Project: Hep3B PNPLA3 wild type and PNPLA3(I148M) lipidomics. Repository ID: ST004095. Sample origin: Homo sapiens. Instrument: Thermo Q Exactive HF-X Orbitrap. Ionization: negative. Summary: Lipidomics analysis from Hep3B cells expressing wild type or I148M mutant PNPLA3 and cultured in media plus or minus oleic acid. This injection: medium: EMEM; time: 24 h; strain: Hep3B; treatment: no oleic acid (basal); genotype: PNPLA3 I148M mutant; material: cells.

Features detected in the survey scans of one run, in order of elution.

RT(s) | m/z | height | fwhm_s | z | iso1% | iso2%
952 | 1399.8671 | 2.7e5 | 5 | 1 | 59 | 33
952 | 1353.8609 | 1.3e5 | 6 | 1 | 84 | -
952 | 481.3323 | 1.1e5 | 22 | - | - | -
952 | 1409.8875 | 7.2e4 | 7 | 1 | 104 | -
952 | 670.5994 | 6.7e4 | 6 | - | - | -
952 | 1120.7730 | 5.8e4 | 6 | - | - | -
952 | 1129.7467 | 4.1e4 | 6 | 1 | 75 | -
952 | 1164.7552 | 4.0e4 | 15 | - | - | -
952 | 513.4512 | 4.0e4 | 44 | - | - | -
953 | 778.5639 | 1.9e5 | 8 | 1 | 54 | -
953 | 691.5673 | 1.2e5 | 8 | 1 | 48 | -
953 | 1234.7643 | 1.2e5 | 6 | 1 | 59 | -
953 | 473.2824 | 1.0e5 | 20 | 1 | 31 | -
953 | 750.6277 | 4.5e4 | 4 | - | - | -
953 | 303.9133 | 4.3e4 | 12 | - | - | -
953 | 648.4693 | 4.2e4 | 50 | - | - | -
953 | 297.1620 | 4.0e4 | 28 | - | - | -
953 | 426.4034 | 3.9e4 | 30 | - | - | -
953 | 701.5063 | 3.9e4 | 8 | - | - | -
954 | 681.5788 | 3.1e5 | 6 | 1 | 50 | -
954 | 1189.7659 | 1.1e5 | 12 | 1 | 58 | -
954 | 657.4744 | 1.0e5 | 51 | - | - | -
954 | 845.6485 | 1.0e5 | 4 | - | - | -
954 | 964.6309 | 7.7e4 | 7 | 1 | 62 | -
954 | 409.3110 | 4.0e4 | 13 | - | - | -
954 | 212.9645 | 3.6e4 | 48 | - | - | -
955 | 1198.8039 | 1.1e5 | 5 | 1 | 74 | -
955 | 214.4009 | 1.1e5 | 12 | - | - | -
955 | 367.2642 | 5.7e4 | 7 | - | - | -
956 | 818.6279 | 2.3e5 | 9 | 1 | 60 | 37
956 | 1222.8028 | 1.1e5 | 6 | - | - | -
956 | 678.6036 | 4.8e4 | 6 | - | - | -
956 | 333.0952 | 3.8e4 | 11 | - | - | -
956 | 870.6211 | 9.3e4 | 15 | 1 | 76 | -
956 | 462.3223 | 4.4e4 | 14 | - | - | -
958 | 868.6446 | 1.4e5 | 20 | - | - | -
958 | 916.6034 | 8.7e4 | 6 | 1 | 59 | -
958 | 203.0597 | 8.3e4 | 279 | - | - | -
958 | 821.6311 | 8.2e4 | 16 | 1 | 42 | -
959 | 928.6263 | 8.3e4 | 27 | - | - | -
959 | 748.6181 | 4.2e4 | 28 | - | - | -
959 | 872.6302 | 3.6e4 | 5 | - | - | -
959 | 269.2121 | 3.6e4 | 23 | - | - | -
960 | 884.6929 | 1.1e5 | 18 | 1 | 38 | -
960 | 945.6391 | 4.2e4 | 20 | - | - | -
960 | 1618.3180 | 3.5e4 | 7 | - | - | -
960 | 902.6561 | 3.5e4 | 11 | - | - | -
961 | 887.6577 | 2.0e5 | 24 | - | - | -
961 | 961.6189 | 1.2e5 | 17 | 1 | 42 | -
961 | 874.6310 | 9.8e4 | 6 | 1 | 50 | -
961 | 869.6471 | 7.5e4 | 20 | - | - | -
961 | 1103.6099 | 6.3e4 | 12 | - | - | -
961 | 895.6640 | 6.2e4 | 18 | - | - | -
961 | 915.6300 | 5.7e4 | 28 | - | - | -
961 | 1007.8978 | 4.3e4 | 75 | - | - | -
962 | 967.6349 | 2.6e5 | 18 | 1 | 51 | 17
962 | 650.5172 | 6.8e4 | 46 | - | - | -
962 | 780.5925 | 4.9e4 | 5 | - | - | -
963 | 1035.6226 | 1.3e5 | 18 | 1 | 53 | -
963 | 783.6147 | 5.4e4 | 20 | - | - | -
963 | 1097.5916 | 5.2e4 | 21 | 1 | 62 | -
963 | 1171.5968 | 4.3e4 | 10 | 1 | 48 | -
963 | 742.5740 | 4.1e4 | 13 | - | - | -
963 | 701.5101 | 3.8e4 | 15 | - | - | -
963 | 720.5890 | 3.7e4 | 16 | - | - | -
963 | 285.2070 | 3.6e4 | 39 | - | - | -
964 | 894.6604 | 1.1e5 | 20 | - | - | -
964 | 640.5890 | 9.9e4 | 5 | 1 | 46 | -
964 | 708.5774 | 8.6e4 | 11 | 1 | 54 | -
964 | 888.6615 | 6.2e4 | 23 | - | - | -
964 | 1029.6057 | 6.0e4 | 15 | - | - | -
964 | 716.6174 | 4.1e4 | 19 | - | - | -
965 | 918.6231 | 1.8e5 | 12 | 1 | 61 | -
965 | 778.6158 | 1.7e5 | 7 | 1 | 55 | -
965 | 883.6915 | 1.5e5 | 19 | - | - | -
965 | 710.6277 | 1.3e5 | 6 | 1 | 46 | -
965 | 674.4844 | 5.0e4 | 63 | - | - | -
965 | 1096.8563 | 1.3e5 | 73 | - | - | -
965 | 836.6292 | 7.4e4 | 17 | - | - | -
966 | 707.5829 | 6.1e4 | 11 | - | - | -
966 | 760.5139 | 4.1e4 | 14 | - | - | -
966 | 1165.5795 | 3.8e4 | 10 | - | - | -
966 | 954.6421 | 3.6e4 | 11 | - | - | -
967 | 760.6068 | 6.7e4 | 5 | - | - | -
967 | 1374.8447 | 4.8e4 | 5 | - | - | -
967 | 1519.8455 | 4.3e4 | 5 | - | - | -
967 | 929.6297 | 4.2e4 | 24 | - | - | -
968 | 1451.8599 | 3.2e5 | 5 | 1 | 72 | 36
968 | 638.5923 | 2.1e5 | 11 | 1 | 32 | -
968 | 826.6348 | 3.9e4 | 20 | - | - | -
968 | 1055.7320 | 3.8e4 | 11 | 1 | 64 | -
969 | 792.5839 | 1.7e5 | 5 | 1 | 45 | -
969 | 668.5759 | 1.7e5 | 6 | 1 | 46 | 41
969 | 695.5949 | 1.6e5 | 6 | 1 | 50 | -
969 | 1004.7256 | 1.5e5 | 8 | 1 | 52 | -
969 | 1337.8656 | 1.0e5 | 11 | 1 | 78 | 33
969 | 937.6741 | 6.7e4 | 20 | - | - | -
969 | 795.5882 | 5.6e4 | 65 | - | - | -
969 | 658.4775 | 4.5e4 | 59 | - | - | -
969 | 1538.3506 | 3.7e4 | 4 | - | - | -
